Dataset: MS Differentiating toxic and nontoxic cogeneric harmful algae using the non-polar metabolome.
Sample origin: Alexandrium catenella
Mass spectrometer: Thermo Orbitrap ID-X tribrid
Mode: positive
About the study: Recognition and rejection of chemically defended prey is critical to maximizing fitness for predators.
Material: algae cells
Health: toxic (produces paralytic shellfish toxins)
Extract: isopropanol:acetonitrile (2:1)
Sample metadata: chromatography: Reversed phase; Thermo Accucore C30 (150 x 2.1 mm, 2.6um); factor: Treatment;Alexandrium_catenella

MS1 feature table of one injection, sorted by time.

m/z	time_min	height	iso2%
848.770	7.68	6.9e5	-
493.408	7.68	4.8e5	-
778.692	7.69	3.2e6	-
871.757	7.69	2.8e6	-
1526.421	7.69	1.5e6	68
479.392	7.69	1.3e6	-
1773.401	7.69	9.5e5	-
1525.421	7.69	9.1e5	-
872.771	7.69	8.4e5	-
549.488	7.69	4.8e5	-
854.723	7.70	4.4e6	-
1572.124	7.70	4.4e6	48
821.663	7.70	2.8e6	18
1641.397	7.70	2.4e6	78
1667.412	7.70	2.4e6	-
1132.854	7.70	2.2e6	-
828.708	7.70	1.3e6	-
1615.382	7.70	9.7e5	51
891.785	7.70	8.6e5	-
1570.487	7.70	5.1e5	-
1433.015	7.71	1.6e6	67
1458.078	7.71	1.1e6	76
1723.387	7.71	6.8e5	-
923.710	7.72	3.3e6	31
880.739	7.72	2.5e6	-
949.726	7.72	1.7e6	-
873.695	7.72	7.4e5	-
952.797	7.72	7.1e5	-
1793.460	7.73	3.5e6	86
1847.497	7.73	2.7e6	-
1743.441	7.73	2.6e6	-
1873.507	7.73	1.8e6	-
824.734	7.73	1.7e6	-
973.805	7.73	1.6e6	-
947.811	7.73	1.6e6	-
920.791	7.73	1.4e6	-
1875.449	7.73	9.3e5	-
1566.369	7.73	7.4e5	-
1644.408	7.73	6.7e5	-
1021.797	7.74	2.7e6	-
946.807	7.74	1.6e6	-
1050.849	7.74	1.1e6	-
851.790	7.74	1.1e6	-
856.730	7.74	7.2e5	-
810.755	7.75	4.6e6	21
1022.817	7.75	3.8e6	-
824.771	7.75	2.4e6	-
1691.413	7.75	2.1e6	-
495.441	7.75	6.6e5	-
1783.726	7.75	5.4e5	-
836.771	7.76	3.4e6	18
1024.833	7.76	3.3e6	-
1717.429	7.76	2.9e6	-
173.449	7.76	1.5e6	-
1893.491	7.76	1.4e6	-
1010.801	7.76	1.0e6	-
745.632	7.76	9.9e5	-
1009.796	7.76	9.9e5	-
1010.818	7.76	8.3e5	-
1874.446	7.76	7.9e5	-
982.785	7.76	7.9e5	-
769.711	7.76	7.0e5	-
999.741	7.76	3.7e6	34
1971.538	7.76	2.3e6	108
623.504	7.77	1.7e6	-
1796.476	7.77	1.6e6	-
1067.874	7.77	1.6e6	-
850.786	7.77	1.6e6	-
1134.870	7.77	1.5e6	-
825.774	7.77	1.2e6	-
1867.475	7.77	1.0e6	-
1951.481	7.77	5.8e5	-
1845.489	7.78	3.1e6	-
771.648	7.78	8.2e5	-
1769.458	7.79	2.9e6	-
1745.452	7.79	2.2e6	-
986.817	7.79	2.2e6	-
173.448	7.79	2.0e6	-
1472.093	7.79	1.5e6	46
1000.833	7.79	1.5e6	-
1591.381	7.79	9.2e5	-
1693.428	7.80	4.7e6	82
1643.413	7.80	4.2e6	61
924.802	7.80	2.0e6	-
1440.443	7.80	2.0e6	26
875.701	7.80	1.6e6	-
910.786	7.80	1.3e6	-
1438.444	7.80	1.3e6	-
1772.470	7.80	1.2e6	-
1824.431	7.80	8.7e5	-
909.765	7.80	5.9e5	-
1719.443	7.81	4.9e6	68
1617.397	7.81	2.6e6	-
921.695	7.81	6.0e5	-
847.679	7.82	3.4e6	26
874.786	7.82	9.6e5	-
1698.384	7.82	9.1e5	-
1622.352	7.82	7.2e5	-
1499.112	7.82	5.3e5	-
804.708	7.83	4.4e6	23
797.663	7.83	3.9e6	-
1090.880	7.83	3.5e6	35
820.739	7.83	3.0e6	16
848.770	7.83	1.3e6	-
1567.381	7.83	1.1e6	-
1648.368	7.83	1.0e6	61
1557.134	7.83	9.8e5	48
1599.440	7.83	9.7e5	108
1104.895	7.84	2.0e6	35
1025.757	7.84	1.5e6	-
492.405	7.84	1.5e6	-
1049.836	7.84	7.5e5	-
1724.399	7.84	7.3e5	-
941.682	7.84	5.9e5	-
1531.119	7.84	5.3e5	-
547.472	7.84	5.0e5	-
478.389	7.85	3.6e6	-
1046.817	7.85	1.5e6	-
866.781	7.85	1.4e6	-
925.726	7.85	5.9e5	-
830.724	7.85	5.8e5	-
946.786	7.86	5.0e6	24
975.741	7.86	1.7e6	-
1447.038	7.86	1.7e6	35
1160.885	7.86	1.5e6	-
962.875	7.86	5.8e5	-
976.833	7.86	5.6e5	-
1005.868	7.86	5.4e5	-
906.754	7.87	5.0e6	20
1040.864	7.87	4.8e6	24
1054.880	7.87	2.3e6	-
892.797	7.87	2.3e6	-
1066.880	7.87	2.3e6	-
1080.895	7.87	1.2e6	-
1148.864	7.87	1.2e6	-
991.852	7.87	1.2e6	-
1072.833	7.87	1.1e6	-
536.438	7.87	5.0e5	-
872.770	7.87	4.1e6	-
849.694	7.87	3.9e6	-
1848.509	7.87	2.2e6	-
823.679	7.87	2.0e6	-
900.801	7.87	1.5e6	-
1619.413	7.88	2.0e6	65
1726.411	7.88	1.4e6	-
1823.500	7.88	1.1e6	-
1700.398	7.88	9.9e5	83
1873.520	7.88	9.4e5	-
936.802	7.89	1.4e6	-
923.771	7.89	1.3e6	-
936.785	7.89	1.1e6	-
955.842	7.89	1.1e6	-
887.193	7.89	9.2e5	-
1777.433	7.90	2.5e6	-
902.414	7.90	9.3e5	-
856.739	7.91	1.3e6	-
1779.441	7.91	1.2e6	-
873.756	7.91	9.9e5	-
915.684	7.91	9.4e5	-
545.456	7.91	7.0e5	-
549.488	7.92	3.9e6	-
173.449	7.92	3.4e6	-
595.472	7.92	1.4e6	-
596.476	7.92	8.9e5	-
523.472	7.93	2.9e6	-
780.708	7.93	2.3e6	-
910.769	7.93	1.4e6	-
909.766	7.93	1.1e6	-
623.503	7.93	8.7e5	-
1513.463	7.93	8.0e5	-
1693.428	7.94	2.5e6	-
1750.415	7.94	2.3e6	78
173.448	7.94	2.1e6	-
1776.430	7.94	1.7e6	-
876.066	7.94	5.5e5	-
954.791	7.96	1.8e6	-
1725.403	7.96	1.3e6	-
1783.731	7.96	4.9e5	-
950.817	7.97	2.8e6	-
790.765	7.97	2.1e6	-
1778.437	7.97	1.4e6	-
781.711	7.97	1.3e6	-
764.749	7.97	1.2e6	-
754.692	7.97	9.9e5	-
1174.880	7.98	3.5e6	27
1850.523	7.98	1.6e6	-
371.316	7.98	1.4e6	-
877.870	7.98	1.1e6	-
891.886	7.98	1.0e6	-
1163.904	7.98	7.2e5	-
1112.885	7.98	6.1e5	-
830.724	7.98	6.0e5	-
949.795	7.98	3.7e6	-
1030.880	7.98	3.6e6	33
1823.505	7.98	2.9e6	77
1054.880	7.98	2.4e6	-
968.770	7.98	1.7e6	-
974.817	7.98	1.3e6	-
1821.491	7.98	1.2e6	-
1803.450	7.98	1.0e6	79
962.817	7.98	6.7e5	-
1040.864	7.99	3.1e6	-
951.741	7.99	2.3e6	19
766.650	7.99	2.2e6	-
1186.901	7.99	1.6e6	-
1098.848	7.99	1.5e6	-
932.770	7.99	1.3e6	-
1874.526	7.99	9.1e5	-
458.420	7.99	5.5e5	-
391.284	8.00	4.0e6	-
478.389	8.00	4.0e6	-
975.741	8.00	2.1e6	-
1828.461	8.00	6.2e5	-
1072.833	8.00	5.9e5	-
1800.506	8.01	2.2e6	-
492.405	8.01	1.6e6	-
900.794	8.01	5.1e5	-
924.801	8.03	3.5e6	-
832.739	8.03	2.9e6	16
974.838	8.03	1.5e6	-
1726.486	8.03	1.4e6	-
1754.445	8.03	1.2e6	65
927.821	8.03	1.0e6	-
858.755	8.03	8.7e5	-
1749.489	8.04	5.0e6	62
928.833	8.04	4.9e6	26
934.786	8.04	4.4e6	-
882.755	8.04	3.6e6	22
1776.507	8.04	2.6e6	33
1801.511	8.04	1.4e6	-
1728.429	8.04	9.5e5	-
1781.461	8.04	5.4e5	-
972.802	8.05	4.9e6	27
1587.482	8.05	1.3e6	89
1092.895	8.05	5.2e5	-
1501.128	8.05	5.1e5	-
806.723	8.06	1.8e6	14
1653.403	8.06	1.6e6	-
852.765	8.06	1.6e6	-
1270.974	8.06	1.1e6	-
1652.400	8.06	9.8e5	-
1284.989	8.06	7.7e5	-
1621.429	8.07	3.9e6	-
956.807	8.07	3.0e6	19
1671.444	8.07	1.5e6	-
1596.416	8.07	1.1e6	-
948.822	8.07	7.5e5	-
1205.851	8.07	7.1e5	-
1627.388	8.07	7.0e5	-
1702.415	8.07	6.6e5	-
1725.471	8.08	4.3e6	36
822.741	8.08	3.3e6	-
1978.588	8.08	1.3e6	-
1185.000	8.08	1.1e6	-
1189.920	8.08	9.3e5	-
392.288	8.08	9.3e5	-
867.666	8.08	6.9e5	-
1113.888	8.08	5.2e5	-
1720.466	8.09	4.6e6	-
1697.460	8.09	2.7e6	-
835.750	8.09	2.0e6	-
523.472	8.10	1.6e6	-
1519.382	8.10	2.8e6	44
1550.353	8.10	2.7e6	66
836.770	8.10	1.7e6	-
773.663	8.10	1.5e6	-
1188.915	8.10	1.1e6	-
1186.004	8.10	9.0e5	-
841.796	8.10	7.0e5	-
361.222	8.10	5.2e5	-
173.448	8.11	1.7e6	-
774.667	8.11	1.3e6	-
1066.880	8.11	8.8e5	-
279.159	8.11	8.5e5	-
1475.069	8.12	1.5e6	-
1602.384	8.13	1.8e6	-
840.793	8.13	1.7e6	-
1628.400	8.13	1.2e6	57
854.760	8.13	1.1e6	-
1477.077	8.13	5.2e5	-
1451.302	8.14	4.3e6	27
1024.833	8.14	3.2e6	-
1482.272	8.14	2.8e6	42
173.449	8.14	1.5e6	-
1678.415	8.14	1.4e6	54
1678.484	8.14	9.7e5	-
773.716	8.14	8.8e5	-
685.597	8.14	7.3e5	-
1825.522	8.14	7.1e5	-
1776.509	8.15	3.1e6	-
875.789	8.15	2.3e6	-
944.771	8.15	2.1e6	-
1730.447	8.15	7.1e5	-
686.600	8.15	5.6e5	-
926.812	8.15	5.4e5	-
704.640	8.15	4.7e5	-
1650.463	8.16	4.7e6	29
901.726	8.16	3.3e6	32
727.638	8.16	3.2e6	-
706.586	8.16	3.2e6	-
756.690	8.16	2.6e6	-
1086.869	8.16	9.2e5	-
1928.572	8.16	9.0e5	-
547.472	8.16	8.7e5	-
1145.930	8.16	8.7e5	-
1607.386	8.16	8.0e5	-
953.836	8.16	7.8e5	-
1851.538	8.16	6.4e5	-
888.802	8.16	5.8e5	-
1579.364	8.17	5.2e6	61
851.710	8.17	3.7e6	-
1118.911	8.17	3.4e6	43
1388.176	8.17	2.5e6	32
1553.348	8.17	2.2e6	58
1534.303	8.17	1.7e6	47
1750.495	8.17	1.5e6	-
1878.557	8.17	1.3e6	-
1584.319	8.17	1.2e6	92
1705.434	8.17	7.7e5	-
1903.564	8.17	6.3e5	-
1079.803	8.17	5.4e5	-
940.833	8.18	4.6e6	32
874.786	8.18	3.0e6	-
858.755	8.18	1.5e6	-
925.805	8.18	1.5e6	-
875.710	8.18	1.4e6	-
1476.073	8.18	1.1e6	-
726.643	8.18	9.3e5	-
1660.500	8.18	7.5e5	-
786.718	8.18	6.8e5	-
707.578	8.18	6.7e5	-
1159.946	8.18	6.2e5	-
1082.911	8.18	6.0e5	-
1954.587	8.18	5.9e5	-
954.848	8.19	3.6e6	-
786.728	8.19	3.0e6	-
832.739	8.19	2.2e6	-
1132.927	8.19	2.0e6	48
1508.288	8.19	1.6e6	-
741.654	8.19	1.5e6	-
902.817	8.19	1.5e6	-
757.694	8.19	1.4e6	-
728.642	8.19	1.1e6	-
1090.904	8.19	9.5e5	-
1144.927	8.19	8.9e5	-
1654.413	8.19	8.2e5	-
1732.428	8.19	7.9e5	-
1023.821	8.19	6.9e5	-
1068.895	8.19	5.9e5	-
825.694	8.20	3.7e6	15
1053.788	8.20	1.6e6	30
876.802	8.20	9.6e5	-
742.674	8.20	8.6e5	-
1087.873	8.20	7.4e5	-
1706.439	8.20	5.6e5	-
478.389	8.21	3.5e6	-
1114.901	8.21	3.2e6	39
1203.914	8.21	1.8e6	28
492.405	8.21	1.4e6	-
1214.932	8.21	9.1e5	-
1822.496	8.21	8.9e5	-
876.713	8.21	8.6e5	-
853.716	8.21	7.3e5	-
894.812	8.21	6.4e5	-
934.786	8.21	6.2e5	-
834.755	8.21	2.7e6	-
1088.885	8.21	1.1e6	-
1556.364	8.21	9.4e5	-
361.222	8.21	6.5e5	-
900.792	8.22	4.2e6	-
968.864	8.22	1.9e6	-
983.883	8.22	1.0e6	-
1794.485	8.23	3.5e6	-
954.791	8.23	3.4e6	27
1605.380	8.23	1.2e6	-
1728.506	8.24	4.9e6	26
1880.572	8.24	4.5e6	34
1702.494	8.24	3.6e6	28
976.833	8.24	2.6e6	-
877.726	8.24	2.1e6	-
1782.477	8.24	7.8e5	-
905.759	8.25	8.2e5	-
975.812	8.26	2.0e6	-
930.808	8.26	7.9e5	-
577.519	8.27	4.5e6	-
623.504	8.27	1.6e6	-
603.535	8.27	8.6e5	-
914.867	8.27	7.8e5	-
1757.465	8.27	6.8e5	-
173.449	8.28	3.0e6	-
963.812	8.28	1.7e6	-
808.739	8.28	1.7e6	-
624.507	8.28	1.1e6	-
1035.906	8.28	7.4e5	-
1832.493	8.29	1.5e6	-
903.732	8.29	1.4e6	-
979.852	8.30	2.3e6	-
551.503	8.30	1.5e6	-
964.833	8.30	1.4e6	-
649.519	8.30	1.3e6	-
